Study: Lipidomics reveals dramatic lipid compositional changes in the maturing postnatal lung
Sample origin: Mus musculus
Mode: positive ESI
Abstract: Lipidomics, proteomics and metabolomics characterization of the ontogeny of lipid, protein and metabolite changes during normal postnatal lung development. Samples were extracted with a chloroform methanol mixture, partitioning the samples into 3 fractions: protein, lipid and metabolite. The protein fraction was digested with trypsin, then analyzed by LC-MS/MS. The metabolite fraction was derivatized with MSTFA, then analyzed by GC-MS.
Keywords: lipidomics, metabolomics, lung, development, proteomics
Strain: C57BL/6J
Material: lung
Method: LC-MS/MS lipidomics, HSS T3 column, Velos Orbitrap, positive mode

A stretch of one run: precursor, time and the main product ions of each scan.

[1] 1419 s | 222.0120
67.076, 102
84.102, 191
98.011, 186
126.114, 385
136.132, 475
137.049, 68
138.023, 181
139.178, 684
150.116, 740
162.154, 41
164.107, 475
165.135, 999
168.136, 149
178.108, 426
180.083, 210
204.183, 386
205.188, 636
207.142, 129

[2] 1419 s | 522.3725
104.106, 398
184.072, 999
459.216, 33
477.225, 116
491.791, 22
504.341, 83
506.353, 36

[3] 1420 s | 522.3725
183.990, 440
491.934, 825
500.732, 290
501.385, 82
504.283, 999
505.168, 52
513.316, 84
522.378, 110

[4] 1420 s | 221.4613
124.048, 163
135.992, 93
137.012, 147
138.016, 999
139.056, 164
151.041, 196
161.184, 409
162.176, 126
164.170, 847
165.135, 611
175.116, 407
177.162, 155
178.169, 207
179.109, 267
179.980, 122
193.177, 167
203.110, 496
204.057, 205

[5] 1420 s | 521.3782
104.106, 302
105.110, 59
124.999, 27
184.072, 999
185.076, 228
235.210, 21
432.001, 22
442.726, 20
445.336, 20
460.217, 63
477.227, 28
478.227, 159
503.331, 37
506.353, 53

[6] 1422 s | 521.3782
184.094, 380
185.064, 108
238.181, 60
257.276, 43
420.382, 49
459.217, 56
460.220, 206
461.260, 139
463.231, 109
465.372, 57
476.334, 122
478.254, 93
489.336, 38
500.900, 53
503.317, 999
504.350, 210
506.275, 57
512.846, 72

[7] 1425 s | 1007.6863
428.402, 37
465.250, 152
466.143, 29
506.334, 25
524.350, 102
525.365, 84
526.321, 999
527.029, 43
547.565, 30
813.553, 30
843.696, 41
885.606, 91
946.532, 416
947.342, 39
972.809, 29
989.572, 64
990.596, 31
999.133, 37

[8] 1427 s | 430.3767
267.334, 30
268.276, 88
269.294, 67
311.349, 29
318.917, 45
320.890, 60
342.037, 30
369.364, 101
370.311, 715
371.283, 999
372.216, 24
415.196, 41

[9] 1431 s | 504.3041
443.216, 999
443.895, 55
448.245, 48
461.212, 910
486.257, 177

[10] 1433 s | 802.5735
184.015, 999
184.980, 84
309.325, 81
524.500, 113
546.425, 427
603.602, 86
617.608, 99
646.487, 77
661.507, 306
725.421, 93
741.505, 90
742.502, 204
743.458, 781
744.468, 225
770.640, 455
771.662, 126
784.503, 641
785.402, 87

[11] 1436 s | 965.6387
341.256, 130
342.277, 166
343.332, 88
421.300, 35
422.357, 22
464.261, 184
465.362, 242
466.336, 190
482.281, 956
483.288, 999
484.331, 773
576.611, 21
623.700, 24
906.502, 34
929.862, 33
947.630, 190
948.705, 30

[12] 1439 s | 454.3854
157.022, 35
227.146, 37
241.045, 59
255.124, 105
269.163, 131
275.237, 58
283.167, 110
293.213, 156
297.177, 139
311.178, 110
325.255, 100
339.191, 69
395.272, 563
396.351, 62
409.303, 39
436.306, 291
437.304, 53
454.391, 999

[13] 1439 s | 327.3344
95.085, 77
98.984, 999
109.101, 69
174.990, 246
187.852, 48
267.109, 57
298.956, 58
313.696, 53

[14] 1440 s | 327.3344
123.045, 47
175.129, 56
183.065, 42
250.912, 999
251.998, 107
253.118, 108
267.208, 210
269.153, 49
281.162, 68
285.202, 58
291.115, 100
292.228, 61
293.067, 64
295.159, 76
296.262, 44
299.172, 45
309.131, 772
310.157, 302

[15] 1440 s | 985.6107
184.071, 115
277.333, 39
292.963, 51
317.996, 128
341.303, 214
454.385, 51
504.284, 72
524.361, 50
541.210, 141
559.221, 168
566.249, 112
584.255, 466
597.237, 455
602.264, 75
615.255, 147
696.831, 40
863.498, 999
881.509, 349

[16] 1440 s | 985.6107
443.312, 47
461.234, 63
504.298, 669
566.255, 22
584.337, 31
627.320, 39
863.489, 440
881.433, 32
906.668, 23
924.531, 999
925.727, 23
942.606, 51
967.655, 34

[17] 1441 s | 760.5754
183.989, 808
184.844, 34
504.287, 999
505.147, 43
619.454, 101
699.484, 328
728.533, 36
742.466, 20

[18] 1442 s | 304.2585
141.035, 116
166.154, 97
204.183, 94
216.209, 250
232.141, 86
240.135, 156
241.241, 127
244.196, 348
247.229, 132
251.166, 119
256.229, 173
262.295, 120
268.178, 105
272.307, 85
274.167, 471
286.232, 999
287.178, 812
294.679, 441

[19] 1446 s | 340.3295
81.075, 58
95.111, 120
111.143, 54
123.085, 81
137.107, 61
248.274, 46
249.246, 71
265.121, 95
266.281, 109
267.257, 146
279.240, 88
280.177, 999
281.211, 193
282.198, 53
285.229, 221
298.283, 154
322.236, 381
323.144, 109

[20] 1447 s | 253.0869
59.083, 48
98.108, 45
137.097, 21
138.058, 264
139.139, 25
140.097, 32
141.129, 23
178.176, 214
182.216, 23
193.179, 54
194.167, 51
195.064, 84
196.088, 589
210.972, 135
217.223, 81
221.170, 53
235.160, 999
236.136, 371

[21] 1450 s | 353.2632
125.069, 94
137.122, 65
151.131, 219
193.141, 74
261.307, 126
275.320, 74
279.198, 66
281.247, 67
291.331, 79
293.261, 279
295.225, 310
303.335, 99
308.332, 105
309.274, 90
317.280, 191
325.263, 87
335.235, 999
336.208, 164

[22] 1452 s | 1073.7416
506.365, 125
524.331, 789
532.400, 114
538.418, 63
550.356, 999
564.362, 54
627.406, 287
653.460, 335
1055.735, 32

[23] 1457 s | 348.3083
89.097, 166
107.116, 627
113.130, 79
133.051, 72
150.999, 137
154.940, 66
207.244, 70
285.069, 152
288.095, 109
289.059, 81
291.283, 113
303.186, 999
306.158, 71
313.085, 128
316.377, 84
330.214, 507
331.269, 989
332.083, 163

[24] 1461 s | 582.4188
223.042, 27
355.026, 75
371.037, 999
372.123, 46
441.398, 27
479.371, 28
501.216, 33
507.407, 50
519.310, 144
522.797, 62
524.332, 321
525.297, 72
526.153, 693
527.162, 42
537.387, 89
546.538, 44
564.440, 263
565.367, 118

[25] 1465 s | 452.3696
104.105, 33
112.999, 35
137.017, 82
140.106, 41
184.071, 72
240.098, 44
280.298, 177
293.848, 33
296.293, 72
298.308, 109
309.682, 42
310.691, 70
323.241, 105
365.348, 57
378.242, 206
393.299, 77
434.297, 60
452.370, 999

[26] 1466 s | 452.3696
184.016, 122
240.117, 110
272.778, 140
291.267, 105
298.364, 256
365.351, 286
377.259, 122
378.277, 387
379.251, 162
389.291, 157
393.389, 354
407.311, 365
415.232, 100
417.306, 146
434.279, 999
435.359, 336
443.003, 791
443.904, 306

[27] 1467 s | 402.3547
100.111, 83
109.099, 43
137.018, 319
175.111, 45
176.227, 36
215.005, 39
283.261, 576
327.224, 131
328.228, 999
343.738, 40
366.321, 179
384.331, 249

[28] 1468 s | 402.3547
100.135, 122
123.093, 53
136.938, 90
283.237, 549
301.197, 60
327.123, 126
328.274, 710
329.180, 57
331.194, 61
339.278, 73
342.271, 61
343.262, 155
356.944, 350
360.830, 71
366.277, 372
367.279, 61
384.330, 999
385.350, 365

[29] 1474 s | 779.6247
184.028, 512
393.334, 109
419.245, 98
546.347, 138
595.515, 765
597.562, 138
638.690, 244
655.623, 130
675.550, 113
676.404, 144
678.364, 143
705.431, 214
719.543, 253
720.474, 394
721.533, 999
727.927, 149
761.527, 247
762.414, 209

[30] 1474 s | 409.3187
121.100, 58
122.104, 34
203.178, 44
204.181, 56
205.183, 37
217.195, 28
218.196, 36
219.199, 27
298.259, 24
299.262, 81
315.266, 104
316.269, 133
317.273, 491
325.225, 23
334.280, 27
335.283, 116
391.308, 51
409.319, 999

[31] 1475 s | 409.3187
203.161, 63
204.082, 128
217.204, 100
218.181, 89
219.103, 172
233.167, 57
297.242, 134
298.254, 180
299.190, 352
311.223, 68
315.261, 331
316.226, 376
317.231, 999
325.151, 109
327.198, 82
335.275, 151
391.266, 994
392.312, 62

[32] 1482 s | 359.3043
247.165, 73
248.221, 72
249.232, 116
265.211, 233
266.211, 264
267.198, 874
275.286, 21
283.249, 118
284.270, 247
285.221, 638
299.002, 21
299.881, 21
314.274, 26
339.341, 67
340.663, 22
341.274, 999
342.122, 39

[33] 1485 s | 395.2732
95.085, 6
109.100, 10
285.005, 6
321.208, 202
323.246, 7
336.184, 7
339.218, 72
377.316, 5
395.274, 999

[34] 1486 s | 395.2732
154.992, 29
263.019, 32
283.259, 72
285.175, 44
297.199, 34
303.152, 44
307.148, 38
321.159, 999
321.992, 67
331.908, 34
335.219, 82
336.216, 86
337.361, 36
349.314, 73
350.329, 92
359.344, 47
377.240, 559
378.165, 68

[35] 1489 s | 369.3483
135.069, 525
147.093, 528
161.114, 673
175.194, 624
189.099, 498
203.160, 811
219.185, 364
229.176, 351
233.246, 999
243.176, 956
257.198, 711
259.199, 596
273.225, 606
287.250, 825
295.215, 352
309.213, 418
310.304, 710
351.182, 662

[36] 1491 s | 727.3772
146.981, 57
184.072, 139
270.926, 21
327.222, 37
371.222, 999
544.501, 44

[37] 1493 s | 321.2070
191.034, 41
193.182, 54
195.028, 87
201.129, 40
209.181, 58
210.933, 51
223.128, 44
239.108, 56
249.233, 68
252.231, 62
261.049, 195
263.150, 75
264.221, 220
278.870, 265
285.143, 74
293.176, 52
303.280, 999
304.259, 69

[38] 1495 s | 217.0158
119.070, 198
125.161, 209
129.046, 110
137.838, 139
142.055, 125
155.050, 422
157.023, 988
158.000, 238
159.102, 129
161.180, 123
173.136, 578
174.161, 137
175.106, 427
176.126, 385
187.220, 128
189.054, 320
198.248, 223
199.124, 999

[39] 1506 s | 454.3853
227.173, 54
241.057, 46
255.128, 126
269.171, 85
275.296, 156
283.081, 141
284.173, 46
293.288, 171
297.260, 154
311.232, 156
321.201, 47
325.282, 122
339.198, 156
395.285, 999
396.411, 121
409.328, 96
436.240, 393
437.327, 126

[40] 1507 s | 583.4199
215.111, 135
227.113, 162
229.134, 370
311.293, 959
328.126, 150
371.128, 240
443.277, 150
465.348, 176
503.411, 210
521.403, 658
525.359, 361
526.359, 417
538.512, 147
539.340, 327
542.481, 143
548.631, 167
566.400, 999
567.403, 812

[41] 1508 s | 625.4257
219.063, 145
222.097, 80
339.387, 163
370.039, 170
431.143, 79
432.431, 86
437.318, 999
440.490, 88
453.226, 81
527.338, 101
537.046, 101
549.375, 292
565.273, 172
567.383, 950
581.673, 112
589.504, 82
607.466, 373
608.416, 526

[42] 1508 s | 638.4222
90.035, 57
184.072, 108
224.001, 56
304.192, 57
347.755, 61
395.091, 92
482.421, 57
526.178, 142
527.179, 172
557.433, 63
582.239, 200
583.243, 999
587.097, 59
615.134, 65

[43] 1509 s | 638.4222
314.186, 73
356.209, 80
357.133, 141
395.212, 52
463.314, 50
465.269, 58
501.413, 57
526.217, 57
542.290, 64
579.291, 127
581.360, 102
582.300, 274
583.277, 999
584.268, 97
594.470, 55
595.530, 93
621.378, 427
622.432, 77

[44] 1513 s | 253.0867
138.148, 281
139.131, 23
151.049, 27
156.120, 37
178.126, 197
180.175, 22
181.114, 30
193.146, 92
194.182, 31
195.002, 178
196.096, 689
207.207, 23
210.882, 242
235.165, 999
236.140, 305
237.254, 22

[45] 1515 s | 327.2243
175.041, 80
183.041, 37
197.122, 36
213.052, 27
221.104, 30
250.964, 999
253.119, 186
263.289, 26
267.196, 221
268.230, 63
268.997, 28
271.030, 29
281.112, 73
282.161, 41
284.295, 47
295.170, 74
309.167, 397
310.239, 209

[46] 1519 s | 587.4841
305.230, 314
323.241, 999
341.251, 300
359.261, 21

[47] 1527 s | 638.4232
104.106, 94
147.115, 103
184.072, 194
213.111, 46
239.047, 67
283.262, 61
337.021, 533
338.024, 185
393.083, 398
394.087, 356
448.922, 39
469.116, 157
470.117, 180
525.176, 294
526.178, 805
581.236, 117
582.241, 999
633.406, 38

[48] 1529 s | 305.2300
151.149, 93
164.106, 95
179.192, 139
207.172, 247
209.060, 130
219.266, 104
221.057, 125
245.104, 510
247.150, 203
248.256, 128
259.274, 329
261.149, 112
263.278, 121
269.248, 100
277.340, 95
287.266, 999
288.274, 376
305.226, 323

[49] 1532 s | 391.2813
113.057, 335
148.939, 925
166.931, 220
251.078, 23
261.119, 165
279.065, 999
289.111, 21
331.198, 27
346.123, 35
373.206, 87
374.315, 37

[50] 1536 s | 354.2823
103.047, 999
175.047, 733
295.201, 24
336.264, 79
337.214, 372

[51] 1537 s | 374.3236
100.119, 104
155.122, 111
255.238, 280
273.204, 109
274.169, 95
300.224, 124
311.164, 773
312.321, 108
314.053, 581
315.098, 257
328.716, 267
329.345, 164
331.206, 254
339.309, 192
356.361, 673
357.213, 999
358.004, 116
365.447, 107

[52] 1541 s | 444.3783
311.303, 161
325.356, 184
337.247, 239
341.018, 151
359.164, 151
381.293, 286
384.304, 134
385.124, 186
386.301, 378
399.255, 453
400.072, 276
401.168, 145
408.298, 136
414.375, 143
426.290, 481
427.268, 808
429.154, 999
444.373, 540

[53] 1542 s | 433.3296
173.140, 33
189.139, 42
203.101, 87
217.099, 47
239.262, 47
313.215, 62
320.929, 166
323.082, 310
337.198, 90
341.280, 999
342.288, 121
351.119, 53
359.360, 103
377.339, 36
387.284, 80
397.399, 52
415.298, 531
416.251, 75

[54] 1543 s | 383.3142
163.033, 36
175.134, 38
191.217, 34
193.220, 42
203.107, 40
247.168, 94
271.172, 40
273.149, 325
275.345, 98
291.192, 999
293.211, 139
301.194, 45
309.256, 187
311.225, 46
323.215, 55
327.273, 56
365.245, 949
366.248, 70

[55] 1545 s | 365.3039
81.082, 81
95.105, 128
109.124, 126
121.111, 170
123.043, 77
135.082, 101
149.056, 85
175.180, 95
177.169, 87
191.131, 100
193.194, 71
249.121, 78
273.157, 494
291.156, 999
305.229, 515
307.340, 119
335.317, 71
347.268, 605

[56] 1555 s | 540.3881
104.106, 441
105.110, 134
124.999, 53
184.072, 999
185.075, 340
186.076, 241
357.325, 22
522.378, 46
540.390, 26

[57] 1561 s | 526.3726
184.000, 138
185.049, 64
186.073, 35
449.190, 26
465.226, 37
491.414, 26
506.419, 35
508.354, 999
509.387, 104

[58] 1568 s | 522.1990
104.106, 297
163.015, 24
184.072, 999
462.304, 132
463.299, 29
504.348, 63

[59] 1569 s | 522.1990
184.076, 127
371.116, 30
381.402, 20
445.130, 999
445.859, 20
459.453, 42
461.436, 34
462.352, 49
463.339, 25
477.251, 84
504.302, 329

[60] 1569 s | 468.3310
294.314, 579
295.317, 341
296.320, 999
312.324, 271
313.327, 166
314.330, 605
392.291, 25
393.292, 46
394.295, 207
448.314, 30
450.322, 664
468.332, 806

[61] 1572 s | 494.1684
184.047, 225
353.265, 91
384.376, 40
391.222, 45
405.497, 47
419.371, 84
431.242, 111
434.457, 102
435.127, 46
438.160, 51
445.195, 57
449.426, 192
451.313, 46
452.236, 47
458.384, 68
459.347, 46
476.326, 999
477.441, 320

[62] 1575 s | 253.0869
138.059, 418
139.057, 40
154.150, 26
156.174, 22
169.063, 29
178.140, 130
179.076, 48
180.123, 30
182.028, 21
192.981, 109
194.132, 34
194.978, 156
196.079, 860
196.846, 22
210.970, 336
217.219, 48
235.157, 999
236.144, 376

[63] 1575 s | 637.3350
104.106, 21
165.030, 148
229.097, 23
241.061, 83
297.123, 132
337.022, 25
353.185, 999
393.084, 57
525.156, 88
525.221, 223
581.202, 129
581.283, 804
637.338, 769

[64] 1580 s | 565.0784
184.053, 84
334.300, 25
370.999, 999
393.427, 20
480.138, 20
492.438, 28
503.038, 39
504.275, 122
505.281, 299
506.371, 28
508.309, 31
509.302, 38
516.362, 21
521.365, 24
546.471, 327
547.378, 294
548.334, 62
549.070, 21

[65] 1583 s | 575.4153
387.291, 925
387.922, 23
455.436, 21
499.421, 237
501.028, 24
515.329, 50
516.681, 66
517.351, 999
557.408, 65
558.555, 22

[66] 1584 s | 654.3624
196.001, 47
513.446, 70
551.221, 75
552.058, 37
569.173, 34
570.180, 46
573.415, 76
591.425, 53
594.353, 115
602.693, 36
609.860, 40
610.684, 47
613.332, 46
625.263, 38
636.373, 207
637.401, 999
638.065, 45
645.240, 33

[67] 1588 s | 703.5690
183.960, 999
377.993, 23
569.106, 81
601.258, 25
643.385, 22
644.446, 26
659.215, 26
673.411, 26
685.610, 159
686.656, 29
695.084, 167
695.900, 21

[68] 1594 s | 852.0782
184.043, 246
470.824, 54
478.364, 51
666.698, 120
667.553, 201
689.804, 73
749.241, 71
767.223, 53
792.541, 197
793.529, 171
794.451, 51
807.117, 60
808.529, 118
816.395, 54
822.603, 62
832.117, 55
833.794, 210
834.872, 999

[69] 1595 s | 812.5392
183.957, 123
207.924, 41
605.510, 28
627.511, 999
628.369, 56
671.551, 59
725.557, 40
753.624, 20
776.626, 27
794.510, 101
795.407, 20

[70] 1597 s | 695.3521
365.121, 156
547.407, 150
554.487, 641
560.856, 246
571.523, 503
592.365, 157
597.520, 439
613.742, 221
619.412, 156
621.455, 165
633.351, 192
635.321, 519
637.386, 828
651.186, 242
665.333, 175
673.668, 258
677.338, 999
687.181, 477

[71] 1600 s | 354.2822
103.029, 999
175.042, 712
266.984, 32
294.153, 26
336.317, 81
337.173, 333

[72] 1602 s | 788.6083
183.969, 999
184.990, 34
450.258, 26
478.368, 62
506.368, 27
603.497, 980
604.544, 53
647.558, 44
727.455, 23
728.483, 33
729.341, 43
731.791, 21
745.421, 83
746.321, 22
752.657, 32
770.552, 139
771.505, 28
779.221, 28

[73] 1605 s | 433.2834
188.077, 43
203.086, 48
216.078, 739
231.110, 693
231.967, 43
258.165, 433
320.880, 94
323.040, 98
341.206, 52
345.029, 53
376.186, 69
377.201, 999
378.176, 91
415.229, 62
416.234, 268
417.224, 68
418.310, 196
433.279, 899

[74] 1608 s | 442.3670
111.142, 43
256.196, 83
270.238, 87
281.259, 89
284.192, 37
294.228, 32
361.430, 53
365.179, 37
379.393, 168
382.418, 121
383.295, 999
384.305, 204
397.324, 150
398.955, 70
407.671, 64
424.306, 937
425.335, 572
426.093, 33
